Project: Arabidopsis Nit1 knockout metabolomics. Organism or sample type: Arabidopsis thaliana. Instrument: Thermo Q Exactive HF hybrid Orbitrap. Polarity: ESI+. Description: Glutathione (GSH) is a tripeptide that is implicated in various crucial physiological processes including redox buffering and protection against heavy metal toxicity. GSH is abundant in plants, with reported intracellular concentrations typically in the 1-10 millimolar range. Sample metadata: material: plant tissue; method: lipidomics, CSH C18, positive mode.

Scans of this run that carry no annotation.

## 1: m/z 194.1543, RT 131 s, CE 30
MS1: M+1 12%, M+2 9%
98.0600(14) / 104.0709(32) / 129.0729(16)
135.0441(38) / 194.1542(1000)

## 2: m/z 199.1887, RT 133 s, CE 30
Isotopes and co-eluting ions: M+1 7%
74.0965(14) / 80.9479(9) / 199.1889(1000)

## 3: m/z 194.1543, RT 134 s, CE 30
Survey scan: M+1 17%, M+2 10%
98.0605(14) / 104.0708(32) / 129.0727(16)
135.0443(43) / 194.1541(1000)

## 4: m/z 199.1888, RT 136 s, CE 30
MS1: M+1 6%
74.0966(15) / 199.1889(1000)

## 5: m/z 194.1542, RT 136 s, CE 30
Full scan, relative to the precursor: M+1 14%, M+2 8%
98.0600(16) / 104.0707(30) / 129.0729(8)
135.0442(36) / 194.1541(1000)

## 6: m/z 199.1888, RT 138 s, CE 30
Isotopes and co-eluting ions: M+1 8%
74.0964(17) / 199.1889(1000)

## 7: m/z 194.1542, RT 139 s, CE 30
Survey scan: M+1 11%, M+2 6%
98.0602(13) / 104.0706(22) / 129.0730(9)
135.0443(44) / 194.1541(1000)

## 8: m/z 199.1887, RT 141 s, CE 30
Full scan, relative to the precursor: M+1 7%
74.0966(21) / 199.1890(1000)

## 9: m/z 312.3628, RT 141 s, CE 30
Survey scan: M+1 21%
78.0868(8) / 78.0923(7) / 312.3627(1000)

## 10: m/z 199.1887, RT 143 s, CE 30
74.0964(16) / 83.0856(8) / 199.1889(1000)

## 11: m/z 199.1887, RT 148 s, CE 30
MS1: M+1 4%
74.0965(16) / 80.9478(7) / 199.1888(1000)

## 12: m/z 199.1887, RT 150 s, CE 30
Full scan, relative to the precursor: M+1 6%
74.0966(17) / 80.9480(8) / 100.0756(9)
199.1888(1000)

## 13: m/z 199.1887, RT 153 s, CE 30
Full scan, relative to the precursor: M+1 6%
74.0966(18) / 199.1888(1000)

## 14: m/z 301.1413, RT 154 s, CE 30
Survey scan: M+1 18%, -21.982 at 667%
106.0648(16) / 125.9018(8) / 167.1008(7)
301.1433(1000)

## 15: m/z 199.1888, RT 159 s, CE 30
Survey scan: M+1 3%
74.0964(14) / 199.1889(1000)

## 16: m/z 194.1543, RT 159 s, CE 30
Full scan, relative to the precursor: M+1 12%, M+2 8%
98.0601(11) / 104.0708(26) / 129.0730(10)
135.0441(40) / 194.1541(1000)

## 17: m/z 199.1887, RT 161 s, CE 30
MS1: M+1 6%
74.0965(16) / 80.9480(8) / 199.1888(1000)

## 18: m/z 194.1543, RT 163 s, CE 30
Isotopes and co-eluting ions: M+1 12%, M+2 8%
98.0603(16) / 104.0708(17) / 129.0731(8)
135.0442(35) / 194.1541(1000)

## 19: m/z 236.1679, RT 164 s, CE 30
104.0708(1000) / 105.0732(30) / 133.1040(120)
135.0837(79) / 141.0001(102) / 171.1207(192)
216.7578(35) / 219.0478(468) / 236.1679(462)

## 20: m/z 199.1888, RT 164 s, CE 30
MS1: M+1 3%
74.0965(15) / 199.1889(1000)

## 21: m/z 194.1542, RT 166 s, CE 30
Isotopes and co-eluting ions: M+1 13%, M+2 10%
98.0602(14) / 104.0708(39) / 129.0731(16)
135.0442(36) / 194.1542(1000)

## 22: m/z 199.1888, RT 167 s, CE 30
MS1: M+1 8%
74.0966(18) / 199.1889(1000)

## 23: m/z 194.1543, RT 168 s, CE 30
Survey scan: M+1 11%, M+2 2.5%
98.0600(10) / 104.0708(32) / 129.0727(13)
135.0440(36) / 194.1541(1000)

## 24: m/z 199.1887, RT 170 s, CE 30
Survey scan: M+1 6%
74.0965(14) / 80.9479(8) / 100.0757(10)
199.1889(1000)

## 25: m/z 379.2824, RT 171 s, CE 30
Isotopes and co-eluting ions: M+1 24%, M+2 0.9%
212.6260(28) / 379.2822(1000)

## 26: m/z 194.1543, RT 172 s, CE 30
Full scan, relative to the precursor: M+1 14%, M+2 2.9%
98.0600(11) / 104.0708(25) / 129.0730(9)
135.0441(37) / 194.1542(1000)

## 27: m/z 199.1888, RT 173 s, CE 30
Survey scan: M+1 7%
74.0965(16) / 199.1889(1000)

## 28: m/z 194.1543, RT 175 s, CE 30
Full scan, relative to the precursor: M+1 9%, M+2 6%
98.0601(16) / 104.0706(26) / 129.0730(10)
135.0443(32) / 194.1541(1000)

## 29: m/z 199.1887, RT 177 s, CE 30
74.0965(18) / 100.0756(8) / 199.1888(1000)

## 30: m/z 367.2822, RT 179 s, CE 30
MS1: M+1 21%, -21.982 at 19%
304.2100(10) / 367.2822(1000)

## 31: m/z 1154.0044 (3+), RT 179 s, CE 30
86.0965(584) / 120.0808(189) / 176.0377(147)
187.1442(110) / 215.1392(145) / 261.1268(179)
289.1216(240) / 308.1605(141) / 354.1482(224)
372.1588(1000) / 373.1620(191) / 390.1693(431)
485.2429(571) / 486.2460(137) / 503.2521(174)
604.3000(213) / 1230.7625(194) / 1231.2632(144)
1304.2949(208) / 1304.7966(162) / 1479.8644(200)
1480.3624(183)

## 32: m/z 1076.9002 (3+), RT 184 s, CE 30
86.0965(624) / 159.0917(170) / 176.0378(242)
276.1560(146) / 291.0648(695) / 358.1430(194)
376.1535(624) / 404.1490(1000) / 405.1526(190)
432.2574(222) / 489.2782(623) / 490.2833(139)
503.2168(477) / 572.2386(229) / 675.3578(506)
676.3610(161) / 685.3226(308) / 774.4059(444)
775.4066(208) / 873.4951(315) / 874.4990(167)
1073.6099(187)

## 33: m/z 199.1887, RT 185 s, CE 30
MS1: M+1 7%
74.0965(22) / 199.1888(1000)

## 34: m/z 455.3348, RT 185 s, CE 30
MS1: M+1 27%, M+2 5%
113.8378(6) / 455.3344(1000)

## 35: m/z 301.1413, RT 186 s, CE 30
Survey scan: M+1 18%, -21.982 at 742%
214.0729(25) / 301.1425(1000)

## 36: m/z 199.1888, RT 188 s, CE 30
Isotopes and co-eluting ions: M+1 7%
74.0966(15) / 199.1889(1000)

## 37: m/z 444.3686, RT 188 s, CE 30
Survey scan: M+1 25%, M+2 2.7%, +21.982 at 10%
99.6165(161) / 192.4355(135) / 212.6122(1000)
212.6369(551) / 225.1294(183) / 254.0893(168)

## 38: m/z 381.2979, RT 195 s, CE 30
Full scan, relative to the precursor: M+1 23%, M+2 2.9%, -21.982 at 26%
381.1844(5) / 381.2978(1000) / 381.4144(8)

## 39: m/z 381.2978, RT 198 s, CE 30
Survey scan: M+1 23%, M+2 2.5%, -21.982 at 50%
214.3311(19) / 381.2979(1000)

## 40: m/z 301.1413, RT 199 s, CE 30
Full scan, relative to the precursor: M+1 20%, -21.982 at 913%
106.0651(6) / 301.1424(1000)

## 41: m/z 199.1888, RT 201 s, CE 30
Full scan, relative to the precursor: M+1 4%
74.0965(13) / 100.0758(9) / 199.1889(1000)

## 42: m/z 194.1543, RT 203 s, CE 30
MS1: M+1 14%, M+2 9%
98.0605(15) / 104.0707(35) / 129.0731(13)
135.0440(38) / 194.1541(1000)

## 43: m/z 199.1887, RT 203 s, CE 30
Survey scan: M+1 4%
74.0965(14) / 199.1889(1000)

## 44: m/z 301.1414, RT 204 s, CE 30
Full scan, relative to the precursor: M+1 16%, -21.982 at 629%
301.1422(1000)

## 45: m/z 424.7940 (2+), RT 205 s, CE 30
86.0967(90) / 124.9998(45) / 175.1486(40)
184.0736(1000) / 331.2632(80) / 387.2899(97)
424.7929(74) / 665.5137(107)

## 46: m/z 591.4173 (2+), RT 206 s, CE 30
147.8470(11) / 499.3537(6) / 591.4176(1000)

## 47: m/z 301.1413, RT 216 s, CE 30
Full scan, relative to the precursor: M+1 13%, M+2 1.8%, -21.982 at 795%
219.1258(7) / 301.1425(1000)

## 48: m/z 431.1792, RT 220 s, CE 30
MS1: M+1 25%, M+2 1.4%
86.0965(5) / 184.0735(60) / 415.1466(12)
416.1564(15) / 431.1789(1000)

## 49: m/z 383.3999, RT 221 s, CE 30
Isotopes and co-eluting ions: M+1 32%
95.0858(419) / 119.0855(460) / 203.0726(384)
219.1351(431) / 219.1560(415) / 341.2383(1000)
359.2479(675)

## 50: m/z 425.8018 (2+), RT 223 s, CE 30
81.0701(38) / 86.0965(102) / 95.0857(32)
125.0000(46) / 184.0736(1000) / 185.0773(30)
331.2637(100) / 387.2897(88) / 425.8019(77)
667.5306(87)

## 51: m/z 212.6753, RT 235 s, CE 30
99.2764(942) / 107.9142(914) / 142.0041(1000)

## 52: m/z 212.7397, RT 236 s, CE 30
88.8702(711) / 142.0031(1000) / 185.1741(672)

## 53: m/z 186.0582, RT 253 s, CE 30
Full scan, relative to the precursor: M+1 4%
93.0573(12) / 106.0653(58) / 168.0478(18)
186.0582(1000)

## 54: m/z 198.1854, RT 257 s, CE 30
198.1855(1000)

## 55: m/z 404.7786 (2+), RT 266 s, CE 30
81.0700(114) / 93.0701(35) / 95.0857(102)
109.1013(44) / 166.1350(35) / 179.1433(106)
203.1542(54) / 247.2061(55) / 261.2214(151)
306.2780(38) / 331.2637(176) / 334.2686(1000)
334.7703(242) / 349.2743(279) / 350.2775(38)
406.3017(31)

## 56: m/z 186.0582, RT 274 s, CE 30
93.0576(10) / 106.0653(66) / 168.0476(22)
186.0583(1000)

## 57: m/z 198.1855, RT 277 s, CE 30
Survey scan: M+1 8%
83.0856(10) / 97.1012(5) / 198.1855(1000)

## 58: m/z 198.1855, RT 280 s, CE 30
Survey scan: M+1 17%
83.0856(6) / 97.1011(6) / 198.1856(1000)

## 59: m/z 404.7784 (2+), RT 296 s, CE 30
81.0701(149) / 93.0700(39) / 95.0857(108)
107.0859(38) / 109.1015(50) / 123.1171(33)
166.1356(45) / 179.1429(120) / 203.1534(47)
247.2066(58) / 261.2220(183) / 306.2786(44)
331.2631(189) / 334.2687(1000) / 334.7706(296)
349.2742(328) / 387.2911(35) / 667.5287(33)

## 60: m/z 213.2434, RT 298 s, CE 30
88.0758(754) / 97.7021(490) / 98.5760(492)
141.0009(1000)

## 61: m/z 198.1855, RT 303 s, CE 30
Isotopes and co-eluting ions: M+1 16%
83.0856(9) / 198.1855(1000)

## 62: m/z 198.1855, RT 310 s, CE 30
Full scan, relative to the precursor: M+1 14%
83.0857(7) / 97.1012(5) / 198.1855(1000)

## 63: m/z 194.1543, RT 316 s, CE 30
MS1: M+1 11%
98.0599(14) / 104.0709(43) / 129.0731(17)
135.0441(30) / 194.1541(1000)
